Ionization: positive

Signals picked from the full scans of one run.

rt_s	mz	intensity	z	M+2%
187	470.761	5.9e4	2	-
189	464.272	3.4e4	-	-
189	464.020	3.3e4	2	-
190	239.088	4.9e4	1	-
190	182.190	1.2e5	1	-
193	430.242	3.5e4	1	-
200	185.115	3.2e4	-	-
200	769.245	4.0e4	-	-
207	637.865	3.3e4	2	-
208	241.118	1.4e5	1	-
211	214.917	1.1e6	-	-
211	84.958	9.8e5	-	-
211	186.922	2.0e5	-	-
211	344.876	1.9e5	-	-
211	279.092	5.5e4	1	-
211	298.042	5.5e4	-	-
213	218.212	1.1e5	1	-
213	171.150	5.1e4	1	-
214	97.992	5.9e4	-	-
215	715.060	6.1e4	3	-
217	233.077	1.9e5	1	-
225	764.079	3.3e4	3	-
241	214.917	1.2e6	-	-
241	84.958	1.1e6	-	-
241	344.876	2.2e5	-	-
241	232.927	1.0e5	-	-
241	279.093	6.4e4	-	-
241	298.042	5.6e4	-	-
243	512.196	4.1e4	1	-
253	471.183	3.9e4	1	-
256	246.244	1.7e5	1	-
256	435.167	1.6e5	1	48
256	187.127	1.1e5	1	4
256	479.141	3.5e4	1	103
259	261.110	5.8e4	1	-
264	261.110	1.6e5	1	-
271	214.917	1.1e6	-	-
271	84.958	1.1e6	-	-
271	344.876	2.0e5	-	-
271	232.928	1.0e5	-	-
271	298.042	4.8e4	-	-
274	158.027	3.3e4	-	-
279	158.156	1.2e5	1	-
291	130.967	3.2e4	-	-
291	309.132	3.2e4	1	-
293	274.276	5.5e5	1	1
294	299.183	3.8e4	1	-
295	230.249	4.0e4	1	-
296	196.170	1.2e5	-	-
297	290.267	1.1e5	1	2
298	616.176	6.5e4	1	-
300	386.290	3.7e4	1	-
301	214.917	1.1e6	-	-
301	84.958	9.9e5	-	-
301	186.922	2.2e5	-	-
301	344.876	2.0e5	-	-
301	232.927	9.9e4	-	-
301	279.093	5.9e4	-	-
301	298.041	4.5e4	-	-
301	362.886	3.2e4	-	-
301	125.987	2.1e5	-	-
303	200.236	3.2e4	1	-
305	288.291	3.9e4	1	-
306	491.229	3.8e4	1	53
306	215.158	3.5e4	1	-
307	242.285	2.2e5	1	-
312	142.977	4.2e4	-	-
312	230.249	4.6e4	1	-
313	515.234	5.6e4	1	5
319	387.322	6.1e4	1	-
327	475.221	2.1e5	1	7
327	238.109	5.1e4	1	-
327	459.249	9.6e5	1	2
327	459.465	4.6e4	1	-
328	413.337	7.3e4	1	3
329	302.305	5.4e4	1	2
331	214.917	1.1e6	1	-
331	84.958	9.6e5	-	-
331	344.875	1.9e5	-	-
331	232.927	9.6e4	-	-
331	279.094	6.3e4	-	-
331	298.040	4.4e4	-	-
337	354.284	8.8e4	1	2
337	359.241	8.5e4	1	3
337	337.105	6.8e5	1	1
337	468.309	4.9e4	1	4
342	282.281	4.1e5	1	2
342	300.288	3.6e4	1	3
345	289.139	5.8e4	1	-
348	372.312	4.7e4	1	-
348	494.326	1.1e5	1	4
348	304.301	1.3e5	1	2
350	255.193	3.7e4	-	-
351	299.218	1.6e5	1	2
354	520.341	1.6e5	1	4
354	279.647	4.0e4	2	-
355	544.340	3.1e4	1	5
357	482.326	9.9e4	1	3
358	526.293	4.6e4	1	-
359	568.341	1.1e5	1	4
360	478.293	2.4e5	1	3
360	502.293	1.1e5	1	8
361	214.917	1.0e6	-	-
361	84.958	9.5e5	-	-
361	344.875	1.9e5	-	-
361	232.927	1.0e5	-	-
361	195.972	7.6e4	-	-
361	279.092	5.6e4	-	-
361	298.040	3.4e4	-	-
361	542.322	3.7e5	1	-
361	544.337	3.7e5	1	3
361	104.108	1.5e5	1	-
361	291.646	6.4e4	2	-
361	566.320	4.8e4	1	-
361	520.341	2.4e6	1	3
361	279.650	3.9e5	2	-
361	520.570	1.1e5	1	-
361	604.293	6.4e4	1	-
361	520.752	3.5e4	1	-
361	271.656	3.3e4	-	-
365	124.086	3.8e4	-	-
366	424.342	4.4e4	1	4
368	246.626	3.3e4	-	-
369	454.293	1.8e5	1	2
369	196.170	1.2e5	-	-
370	462.297	5.8e4	1	-
370	496.339	2.2e6	1	2
370	518.322	6.3e5	1	-
370	267.648	3.2e5	2	-
370	496.567	1.0e5	1	-
370	580.293	7.4e4	1	6
370	184.072	4.7e4	-	-
370	496.744	3.5e4	1	-
370	309.621	3.3e4	2	-
370	515.313	3.2e4	2	-
370	104.108	1.1e5	1	-
370	309.625	3.3e4	2	-
374	303.231	4.9e4	1	4
375	313.236	2.0e5	1	-
375	269.207	1.0e5	1	-
376	546.354	9.6e4	1	4
376	752.515	6.2e4	1	9
376	568.336	5.8e4	1	-
376	255.628	3.6e4	-	-
376	476.274	3.4e5	1	-
376	246.626	2.6e5	-	-
376	492.240	1.8e5	1	-
376	454.509	1.7e5	1	-
376	708.487	1.4e5	1	6
376	449.198	1.3e5	1	-
376	473.266	9.4e4	2	-
376	454.679	6.0e4	1	-
376	454.788	3.9e4	-	-
376	357.260	3.6e4	1	-
377	454.294	3.2e6	1	2
377	436.282	3.5e5	1	2
377	247.125	4.7e4	-	-
377	945.521	4.4e4	1	10
377	713.443	3.6e4	1	8
377	314.276	3.2e4	-	-
377	494.290	3.4e5	2	-
377	664.462	1.8e5	1	7
377	513.263	3.4e4	2	-
378	987.568	9.8e4	1	12
378	486.298	4.0e4	2	-
378	496.347	8.8e6	-	-
378	669.415	5.8e4	1	7
378	497.347	5.0e6	1	2
378	496.567	1.6e6	1	-
378	991.671	8.2e5	1	10
378	496.741	4.5e5	1	-
378	496.854	4.2e5	-	-
378	599.439	3.2e5	1	4
378	497.858	2.7e5	-	-
378	478.330	2.5e5	1	-
378	497.963	1.4e5	-	-
378	459.248	1.0e5	1	4
378	496.968	6.2e4	-	-
378	184.072	5.3e4	1	-
378	498.109	4.2e4	-	-
378	499.211	3.9e4	-	-
378	259.658	3.6e4	2	-
379	518.322	2.7e6	1	2
379	267.648	2.0e6	2	-
379	515.317	1.3e6	2	-
379	762.981	2.7e5	2	-
379	580.292	2.5e5	-	-
379	507.322	1.3e5	2	-
379	276.650	9.1e4	2	-
379	625.390	7.1e4	1	5
379	526.303	6.1e4	2	-
379	280.174	4.4e4	-	-
379	524.298	3.9e4	2	-
379	515.545	3.9e4	-	-
379	754.987	3.7e4	2	-
379	267.943	3.3e4	-	-
379	534.296	1.6e5	1	7
379	518.555	9.5e4	-	-
379	268.656	9.2e4	-	-
379	356.527	4.8e4	3	-
